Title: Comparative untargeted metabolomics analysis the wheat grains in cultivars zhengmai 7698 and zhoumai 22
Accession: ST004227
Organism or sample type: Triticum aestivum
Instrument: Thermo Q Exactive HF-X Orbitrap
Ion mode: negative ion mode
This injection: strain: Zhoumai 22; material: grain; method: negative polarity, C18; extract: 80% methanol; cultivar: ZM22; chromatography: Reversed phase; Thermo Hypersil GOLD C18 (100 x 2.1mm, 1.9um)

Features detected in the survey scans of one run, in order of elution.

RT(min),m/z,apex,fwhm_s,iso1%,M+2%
8.53,524.2995,2.7e6,6,32,-
8.53,804.4811,2.3e6,22,-,-
8.53,813.3505,1.6e6,5,39,-
8.54,593.2736,8.4e6,5,32,-
8.54,339.2152,3.2e6,4,21,-
8.54,431.2204,2.6e6,5,28,-
8.55,267.1579,2.0e6,4,-,-
8.56,421.1879,2.3e6,5,21,-
8.56,471.1202,1.5e6,4,-,-
8.57,243.1964,3.5e6,4,15,-
8.57,275.1688,1.7e6,9,-,-
8.57,813.4911,1.5e6,28,39,-
8.58,455.2417,1.9e6,5,-,-
8.58,323.2590,1.9e6,5,28,-
8.59,469.2597,1.3e6,4,30,-
8.61,317.9512,3.1e6,124,-,-
8.61,421.2270,1.6e6,5,-,-
8.62,249.9637,2.3e6,78,-,-
8.62,293.2124,1.7e6,6,-,-
8.62,965.5538,1.6e6,32,-,-
8.63,896.5624,6.0e6,45,58,-
8.63,718.8562,2.5e6,63,-,-
8.63,362.9409,1.9e6,64,-,-
8.63,442.8941,1.9e6,61,-,-
8.63,744.5552,1.6e6,39,-,-
8.64,641.2323,1.7e6,4,-,-
8.65,573.2448,4.6e6,5,29,-
8.65,580.2873,1.5e6,6,-,-
8.66,452.2784,7.4e6,6,23,-
8.66,664.0661,5.5e6,14,40,-
8.66,367.2466,1.8e6,12,-,-
8.67,299.2591,7.1e6,12,20,-
8.67,766.2781,4.2e6,6,30,-
8.67,805.5800,3.3e6,40,-,-
8.67,834.2659,2.7e6,5,39,-
8.67,366.2647,2.3e6,4,23,-
8.67,902.2527,2.1e6,5,35,-
8.67,970.2402,1.5e6,6,52,-
8.68,698.2905,7.2e6,5,28,7
8.68,249.1494,5.9e6,5,17,-
8.68,1038.2266,1.3e6,6,-,-
8.69,397.2264,8.7e6,5,20,-
8.69,529.3018,5.8e6,5,32,-
8.69,597.2887,1.7e6,4,44,-
8.69,221.6696,1.4e6,7,-,-
8.70,1240.6968,3.5e6,5,60,31
8.71,713.3529,9.4e6,5,34,32
8.71,813.3509,5.9e6,5,35,9
8.71,1355.7564,4.6e6,4,78,31
8.71,927.3439,3.6e6,5,40,-
8.71,881.3376,3.2e6,5,35,-
8.71,1377.7450,1.9e6,4,63,32
8.71,949.3248,1.8e6,5,46,-
8.71,995.3306,1.7e6,5,28,-
8.71,781.3392,1.7e6,4,-,-
8.71,311.2592,1.3e6,14,-,-
8.72,804.5765,6.9e6,50,-,-
8.72,784.5121,1.4e6,34,-,-
8.72,347.2205,1.4e6,4,-,-
8.73,450.2627,5.2e6,8,24,-
8.73,461.2636,4.8e6,5,25,-
8.73,959.5949,3.4e6,26,65,22
8.73,802.5609,3.0e6,54,46,-
8.73,538.3151,1.8e6,9,30,-
8.74,337.1996,3.8e6,4,22,-
8.74,407.2916,2.6e6,4,30,-
8.74,534.3023,1.5e6,9,-,-
8.75,964.5498,2.7e6,33,-,-
8.75,499.2081,2.6e6,5,28,-
8.76,520.2681,8.9e6,5,29,6
8.76,542.2503,3.1e6,5,28,-
8.76,610.2380,1.6e6,6,-,-
8.76,399.3478,1.5e6,13,36,-
8.77,441.2527,4.0e6,5,23,-
8.77,321.2198,3.7e6,5,16,-
8.77,341.1088,2.0e6,6,-,-
8.78,748.2286,3.5e6,5,33,-
8.78,913.5898,1.7e6,22,53,-
8.78,831.5861,1.7e6,32,-,-
8.78,550.3154,1.4e6,5,32,-
8.79,612.2534,7.7e6,5,30,-
8.79,649.3445,7.1e6,7,37,10
8.79,680.2410,6.1e6,5,32,6
8.79,816.2165,2.2e6,5,31,-
8.79,717.3310,1.7e6,6,46,-
8.79,884.2039,1.4e6,4,27,-
8.80,603.3390,7.3e6,6,35,-
8.80,271.2278,6.8e6,5,16,-
8.80,339.2151,2.0e6,5,21,-
8.81,408.2755,1.9e6,4,-,-
8.83,459.2753,6.4e6,5,30,-
8.83,399.2175,6.3e6,5,25,-
8.83,295.2278,3.7e6,5,20,-
8.83,527.2628,3.2e6,5,30,-
8.83,490.2938,2.8e6,5,26,-
8.83,549.2446,1.8e6,5,34,-
8.83,363.2153,1.7e6,4,-,-
8.84,390.2863,5.0e6,5,22,-
8.84,365.2308,4.3e6,4,17,-
8.84,485.2787,1.9e6,5,21,-
8.84,1032.5370,1.8e6,32,-,-
8.84,226.9657,1.5e6,158,-,-
8.85,629.3157,3.0e6,5,-,-
8.85,253.0927,2.2e6,5,-,-
8.85,293.2123,1.6e6,6,-,-
8.86,699.3816,3.5e6,5,35,-
8.86,653.3763,2.8e6,5,38,-
8.86,551.2994,1.9e6,5,33,33
8.87,578.8691,1.7e6,61,-,-
8.88,510.8815,2.0e6,61,-,-
8.89,895.5517,6.9e6,29,-,-
8.89,355.3218,4.0e6,13,-,-
8.89,963.5388,3.2e6,28,-,-
8.89,306.0765,2.2e6,5,-,-
8.90,656.8857,9.3e6,61,13,6
8.90,438.2626,3.4e6,5,26,-
8.90,526.3152,2.1e6,5,27,-
8.91,389.3062,2.7e6,5,25,-
8.91,374.9065,2.1e6,16,-,-
8.91,366.2650,1.3e6,5,-,-
8.92,962.5356,6.3e6,28,-,-
8.92,663.2769,3.9e6,5,32,29
8.92,1030.5232,3.4e6,15,58,-
8.92,635.4169,2.4e6,15,40,-
8.92,1098.5098,2.3e6,17,52,-
8.92,323.2590,1.5e6,7,-,-
8.92,1166.4975,1.5e6,15,66,-
8.92,731.2644,1.4e6,5,38,59
8.93,500.2785,1.5e6,4,27,-
8.94,478.2951,3.8e6,5,30,-
8.95,385.3072,1.8e6,5,-,-
8.96,393.1719,1.8e6,10,-,-
8.96,584.2991,1.7e6,9,26,-
8.96,606.3030,1.6e6,8,39,-
8.97,768.2935,7.9e6,5,32,-
8.97,836.2806,4.7e6,5,48,-
8.97,313.2748,2.7e6,15,22,-
8.97,972.2561,2.6e6,6,45,-
8.97,1040.2429,2.0e6,5,26,-
8.98,904.2683,3.3e6,7,41,-
8.98,1345.8923,3.1e6,7,79,59
8.98,505.2575,2.4e6,6,-,-
8.98,397.2594,2.0e6,4,-,-
8.98,481.2573,1.8e6,10,32,-
8.98,1151.6498,1.6e6,3,70,-
8.98,1219.6363,1.3e6,4,73,-
8.99,121.0283,7.5e6,3,-,-
8.99,816.2160,7.2e6,8,27,-
8.99,1063.5981,4.7e6,4,64,-
8.99,1131.5851,4.0e6,4,58,-
8.99,884.2033,3.7e6,8,34,-
8.99,325.2747,3.1e6,6,25,-
8.99,1199.5724,3.1e6,4,48,-
8.99,1083.6632,2.9e6,4,66,-
8.99,196.0373,1.7e6,3,-,-
8.99,1020.1772,1.7e6,8,-,-
8.99,602.2244,1.6e6,6,-,-
8.99,628.2192,1.4e6,7,-,-
9.00,975.5460,9.7e6,4,52,20
9.00,1257.8384,6.6e6,5,79,59
9.00,953.5637,6.4e6,3,56,21
9.00,1111.5196,2.8e6,4,49,-
9.00,952.1904,2.3e6,8,47,-
9.00,674.2229,1.8e6,5,-,-
9.00,119.0691,1.5e6,5,-,-
9.00,1267.5592,1.5e6,4,70,-
9.00,1179.5064,1.5e6,5,51,-
9.00,152.9947,1.4e6,3,-,-
9.00,670.2120,1.4e6,5,-,-
9.00,119.0718,1.3e6,5,-,-
9.00,433.2361,8.0e6,5,26,-
9.00,651.4114,6.4e6,6,41,-
9.00,534.2366,4.7e6,6,26,25
9.00,1043.5330,4.4e6,4,51,18
9.00,812.5123,3.7e6,4,37,-
9.00,459.2756,3.1e6,5,-,-
9.00,554.3014,3.0e6,7,-,-
9.00,476.0769,2.4e6,5,-,-
9.00,606.2373,2.0e6,6,36,-
9.00,1325.8266,2.0e6,5,63,50
9.00,560.2314,1.7e6,6,43,-
9.00,547.3282,1.5e6,5,-,-
9.01,610.2376,5.5e6,6,31,-
9.01,792.4473,4.7e6,4,36,-
9.01,1080.6597,2.5e6,3,45,-
9.01,678.2250,2.3e6,6,27,-
9.01,860.4335,1.6e6,4,-,-
9.01,1060.5948,1.5e6,3,62,-
9.02,992.6079,5.4e6,4,51,18
9.02,1074.7410,1.9e6,5,68,53
9.03,551.2994,9.6e6,5,28,36
9.03,257.2121,6.9e6,5,15,-
9.03,429.1538,4.8e6,6,-,-
9.03,497.1417,4.5e6,5,29,-
9.03,558.2810,4.2e6,5,34,-
9.03,697.3030,3.7e6,5,28,-
9.03,809.5102,2.5e6,3,43,-
9.03,221.6694,2.2e6,3,-,-
9.03,816.5333,2.1e6,8,-,-
9.03,605.3549,1.9e6,4,-,-
